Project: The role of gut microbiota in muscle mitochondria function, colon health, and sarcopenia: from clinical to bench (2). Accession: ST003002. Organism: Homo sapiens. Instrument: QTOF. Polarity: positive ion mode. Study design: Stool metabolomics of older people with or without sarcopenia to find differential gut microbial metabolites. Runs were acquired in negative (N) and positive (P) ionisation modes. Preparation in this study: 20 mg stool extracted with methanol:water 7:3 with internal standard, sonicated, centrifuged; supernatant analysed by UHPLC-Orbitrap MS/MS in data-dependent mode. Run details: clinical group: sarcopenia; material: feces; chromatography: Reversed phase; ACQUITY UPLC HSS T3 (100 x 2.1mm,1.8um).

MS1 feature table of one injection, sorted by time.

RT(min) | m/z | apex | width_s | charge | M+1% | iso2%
9.19 | 205.143 | 8.5e2 | 41 | - | - | -
9.19 | 89.060 | 3.8e2 | 3 | - | - | -
9.20 | 262.981 | 3.3e2 | 4 | - | - | -
9.20 | 165.090 | 4.5e2 | 10 | - | - | -
9.20 | 415.319 | 4.3e2 | 3 | - | - | -
9.22 | 426.345 | 4.9e2 | 10 | - | - | -
9.23 | 163.133 | 5.9e2 | 40 | - | - | -
9.23 | 358.368 | 5.2e2 | 4 | - | - | -
9.23 | 457.331 | 4.0e2 | 25 | - | - | -
9.24 | 461.361 | 7.8e2 | 14 | 1 | 39 | -
9.25 | 383.279 | 5.9e2 | 3 | - | - | -
9.25 | 595.348 | 5.6e2 | 41 | - | - | -
9.25 | 423.271 | 4.7e2 | 2 | - | - | -
9.25 | 320.228 | 2.6e2 | 3 | - | - | -
9.25 | 295.227 | 7.0e2 | 17 | - | - | -
9.25 | 499.338 | 5.0e2 | 5 | - | - | -
9.25 | 515.333 | 4.2e2 | 4 | - | - | -
9.25 | 477.319 | 4.2e2 | 4 | - | - | -
9.25 | 341.283 | 4.1e2 | 3 | - | - | -
9.25 | 277.215 | 4.0e2 | 12 | - | - | -
9.26 | 549.375 | 7.6e2 | 5 | - | - | -
9.26 | 573.375 | 6.1e2 | 4 | - | - | -
9.26 | 465.391 | 5.6e2 | 12 | - | - | -
9.26 | 505.349 | 5.5e2 | 5 | - | - | -
9.26 | 519.327 | 4.5e2 | 4 | - | - | -
9.26 | 576.396 | 3.5e2 | 3 | - | - | -
9.26 | 405.351 | 3.5e2 | 3 | - | - | -
9.26 | 475.302 | 3.1e2 | 3 | - | - | -
9.26 | 555.365 | 2.9e2 | 3 | - | - | -
9.27 | 529.349 | 8.2e2 | 4 | 1 | 36 | -
9.27 | 517.346 | 7.5e2 | 6 | 1 | 41 | -
9.27 | 481.363 | 4.8e2 | 2 | - | - | -
9.27 | 545.342 | 4.7e2 | 4 | - | - | -
9.27 | 557.379 | 4.5e2 | 4 | - | - | -
9.27 | 511.320 | 3.2e2 | 2 | - | - | -
9.28 | 531.365 | 1.3e3 | 4 | 1 | 33 | -
9.28 | 789.562 | 1.0e3 | 3 | 1 | 45 | -
9.28 | 503.334 | 9.8e2 | 5 | - | - | -
9.28 | 359.294 | 8.2e2 | 3 | - | - | -
9.28 | 547.359 | 7.1e2 | 5 | - | - | -
9.28 | 455.313 | 5.6e2 | 3 | - | - | -
9.28 | 521.343 | 3.6e2 | 3 | - | - | -
9.28 | 647.445 | 3.0e2 | 2 | - | - | -
9.29 | 575.391 | 8.1e2 | 5 | - | - | -
9.29 | 577.406 | 4.3e2 | 5 | - | - | -
9.29 | 457.288 | 4.1e2 | 7 | - | - | -
9.29 | 551.391 | 3.4e2 | 3 | - | - | -
9.29 | 527.333 | 3.2e2 | 2 | - | - | -
9.29 | 591.383 | 2.8e2 | 2 | - | - | -
9.29 | 500.377 | 2.4e2 | 3 | - | - | -
9.30 | 464.313 | 1.0e3 | 4 | - | - | -
9.30 | 482.405 | 3.3e2 | 9 | - | - | -
9.31 | 298.274 | 4.7e2 | 2 | - | - | -
9.31 | 486.294 | 3.2e2 | 2 | - | - | -
9.31 | 463.341 | 2.5e2 | 2 | - | - | -
9.33 | 387.216 | 8.0e2 | 3 | - | - | -
9.33 | 409.199 | 6.2e2 | 3 | - | - | -
9.34 | 228.129 | 5.7e2 | 25 | - | - | -
9.35 | 427.282 | 1.5e3 | 4 | 1 | 31 | -
9.35 | 464.388 | 1.4e3 | 11 | - | - | -
9.35 | 452.321 | 2.9e2 | 5 | - | - | -
9.35 | 405.300 | 1.5e3 | 3 | 1 | 31 | -
9.35 | 532.337 | 7.4e2 | 5 | - | - | -
9.35 | 422.326 | 6.7e2 | 3 | - | - | -
9.35 | 158.964 | 3.5e2 | 11 | - | - | -
9.37 | 487.342 | 9.2e2 | 5 | - | - | -
9.37 | 484.342 | 2.7e2 | 2 | - | - | -
9.39 | 455.351 | 3.3e2 | 3 | - | - | -
9.39 | 142.976 | 2.8e2 | 12 | - | - | -
9.40 | 342.300 | 6.9e2 | 4 | - | - | -
9.40 | 581.343 | 6.3e2 | 5 | - | - | -
9.40 | 523.342 | 5.3e2 | 6 | - | - | -
9.42 | 262.981 | 2.3e2 | 3 | - | - | -
9.44 | 375.251 | 6.8e2 | 4 | - | - | -
9.44 | 570.916 | 2.8e2 | 6 | - | - | -
9.44 | 353.268 | 1.2e3 | 4 | - | - | -
9.44 | 89.060 | 2.6e2 | 4 | - | - | -
9.45 | 335.258 | 6.6e2 | 3 | - | - | -
9.46 | 439.356 | 1.6e3 | 3 | 1 | 30 | -
9.46 | 223.169 | 9.5e2 | 5 | - | - | -
9.46 | 529.889 | 5.7e2 | 80 | - | - | -
9.47 | 622.334 | 4.4e2 | 2 | - | - | -
9.49 | 561.331 | 4.3e2 | 3 | - | - | -
9.50 | 293.211 | 3.3e2 | 9 | - | - | -
9.51 | 502.358 | 3.1e2 | 5 | - | - | -
9.51 | 462.366 | 3.1e2 | 9 | - | - | -
9.52 | 412.269 | 6.6e2 | 3 | - | - | -
9.53 | 229.141 | 3.7e2 | 16 | - | - | -
9.53 | 482.405 | 2.9e2 | 6 | - | - | -
9.54 | 335.219 | 4.1e2 | 12 | - | - | -
9.54 | 207.159 | 3.3e2 | 10 | - | - | -
9.54 | 417.299 | 2.5e2 | 3 | - | - | -
9.54 | 80.948 | 3.9e2 | 22 | - | - | -
9.56 | 301.141 | 9.9e2 | 5 | - | - | -
9.56 | 438.345 | 6.0e2 | 26 | - | - | -
9.56 | 499.339 | 2.9e2 | 5 | - | - | -
9.57 | 411.362 | 7.7e2 | 8 | - | - | -
9.57 | 279.159 | 6.1e2 | 5 | - | - | -
9.57 | 570.457 | 3.7e2 | 12 | - | - | -
9.58 | 149.023 | 1.0e3 | 5 | - | - | -
9.59 | 457.289 | 4.4e2 | 10 | - | - | -
9.59 | 413.373 | 3.5e2 | 4 | - | - | -
9.59 | 452.333 | 3.3e2 | 2 | - | - | -
9.59 | 475.342 | 2.7e2 | 3 | - | - | -
9.60 | 445.331 | 6.2e2 | 21 | - | - | -
9.60 | 338.316 | 5.0e2 | 7 | - | - | -
9.62 | 499.375 | 6.2e2 | 5 | - | - | -
9.62 | 487.374 | 3.6e2 | 6 | - | - | -
9.63 | 561.332 | 6.8e2 | 5 | - | - | -
9.63 | 526.430 | 3.1e2 | 19 | - | - | -
9.63 | 281.247 | 3.1e2 | 7 | - | - | -
9.63 | 89.059 | 3.0e2 | 8 | - | - | -
9.64 | 107.967 | 6.2e2 | 61 | - | - | -
9.64 | 453.336 | 1.1e3 | 4 | 1 | 36 | -
9.64 | 493.328 | 9.6e2 | 3 | 1 | 28 | -
9.64 | 435.325 | 8.3e2 | 3 | 1 | 33 | -
9.66 | 463.340 | 3.7e2 | 7 | - | - | -
9.66 | 614.482 | 3.1e2 | 4 | - | - | -
9.67 | 590.309 | 3.9e2 | 3 | - | - | -
9.67 | 475.339 | 3.2e2 | 3 | - | - | -
9.70 | 429.319 | 1.2e3 | 3 | - | - | -
9.70 | 283.263 | 3.7e2 | 4 | - | - | -
9.70 | 431.317 | 2.9e2 | 2 | - | - | -
9.71 | 572.403 | 7.8e2 | 2 | - | - | -
9.71 | 629.436 | 4.4e2 | 5 | - | - | -
9.71 | 550.419 | 3.8e2 | 2 | - | - | -
9.72 | 531.365 | 1.1e3 | 7 | 1 | 31 | -
9.72 | 505.349 | 1.1e3 | 7 | 1 | 38 | -
9.72 | 557.380 | 9.7e2 | 8 | - | - | -
9.72 | 529.349 | 7.2e2 | 10 | - | - | -
9.72 | 575.390 | 6.3e2 | 8 | - | - | -
9.72 | 603.421 | 3.7e2 | 6 | - | - | -
9.72 | 533.381 | 3.7e2 | 7 | - | - | -
9.72 | 513.354 | 2.9e2 | 5 | - | - | -
9.73 | 547.357 | 3.9e2 | 6 | - | - | -
9.73 | 457.328 | 3.3e2 | 3 | - | - | -
9.73 | 697.535 | 3.2e2 | 4 | - | - | -
9.74 | 509.304 | 4.7e2 | 7 | - | - | -
9.74 | 415.260 | 1.6e3 | 3 | - | - | -
9.74 | 857.497 | 1.5e3 | 3 | 1 | 68 | -
9.74 | 775.583 | 1.3e3 | 3 | 1 | 56 | -
9.74 | 341.283 | 9.9e2 | 3 | - | - | -
9.74 | 323.272 | 3.5e2 | 2 | - | - | -
9.75 | 897.489 | 7.1e2 | 3 | - | - | -
9.75 | 695.411 | 6.9e2 | 4 | - | - | -
9.75 | 264.268 | 6.6e2 | 3 | - | - | -
9.75 | 540.399 | 6.1e2 | 3 | - | - | -
9.75 | 342.298 | 5.9e2 | 3 | - | - | -
9.75 | 306.279 | 4.7e2 | 3 | - | - | -
9.75 | 549.375 | 4.6e2 | 6 | - | - | -
9.75 | 597.446 | 3.3e2 | 3 | - | - | -
9.76 | 585.412 | 3.3e2 | 5 | - | - | -
9.77 | 701.400 | 9.8e2 | 4 | 1 | 52 | -
9.77 | 503.333 | 9.7e2 | 8 | - | - | -
9.77 | 521.193 | 4.9e2 | 4 | - | - | -
9.77 | 573.373 | 3.9e2 | 9 | - | - | -
9.78 | 481.364 | 1.2e3 | 3 | 1 | 34 | -
9.78 | 501.318 | 5.7e2 | 29 | - | - | -
9.78 | 487.339 | 4.8e2 | 10 | - | - | -
9.78 | 613.297 | 4.5e2 | 2 | - | - | -
9.78 | 615.313 | 4.5e2 | 2 | - | - | -
9.78 | 599.462 | 4.3e2 | 7 | - | - | -
9.78 | 631.452 | 3.8e2 | 5 | - | - | -
9.79 | 81.070 | 2.7e2 | 9 | - | - | -
9.79 | 431.316 | 2.5e2 | 4 | - | - | -
9.79 | 421.340 | 8.8e2 | 3 | - | - | -
9.79 | 399.358 | 5.3e2 | 3 | - | - | -
9.79 | 502.358 | 3.3e2 | 2 | - | - | -
9.81 | 965.681 | 7.7e2 | 4 | 1 | 51 | -
9.81 | 217.196 | 6.7e2 | 4 | - | - | -
9.82 | 405.351 | 6.6e2 | 4 | - | - | -
9.82 | 109.101 | 4.3e2 | 5 | - | - | -
9.82 | 391.335 | 3.5e2 | 7 | - | - | -
9.83 | 453.336 | 1.7e3 | 3 | 1 | 30 | -
9.83 | 435.325 | 1.1e3 | 3 | 1 | 34 | -
9.83 | 95.085 | 4.1e2 | 8 | - | - | -
9.83 | 482.405 | 3.1e2 | 8 | - | - | -
9.84 | 419.330 | 7.5e2 | 26 | - | - | -
9.84 | 639.385 | 5.8e2 | 3 | - | - | -
9.84 | 475.341 | 4.5e2 | 6 | - | - | -
9.84 | 104.993 | 3.9e2 | 5 | - | - | -
9.84 | 228.129 | 3.8e2 | 6 | - | - | -
9.84 | 345.237 | 7.8e2 | 3 | - | - | -
9.84 | 163.133 | 3.1e2 | 7 | - | - | -
9.85 | 283.263 | 1.3e3 | 4 | 1 | 25 | -
9.85 | 405.264 | 3.9e2 | 6 | - | - | -
9.87 | 553.280 | 1.4e3 | 3 | 1 | 38 | -
9.87 | 459.346 | 8.1e2 | 19 | - | - | -
9.87 | 297.242 | 5.7e2 | 17 | - | - | -
9.87 | 425.341 | 4.8e2 | 21 | - | - | -
9.88 | 554.415 | 5.4e2 | 4 | - | - | -
9.88 | 445.331 | 3.3e2 | 8 | - | - | -
9.89 | 576.397 | 1.3e3 | 3 | - | - | -
9.89 | 349.273 | 8.6e2 | 7 | - | - | -
9.89 | 319.224 | 5.0e2 | 29 | - | - | -
9.89 | 487.339 | 3.0e2 | 5 | - | - | -
9.89 | 300.290 | 1.1e3 | 4 | - | - | -
9.89 | 647.448 | 5.5e2 | 7 | 1 | 45 | -
9.89 | 413.341 | 5.0e2 | 3 | - | - | -
9.89 | 295.227 | 3.4e2 | 7 | - | - | -
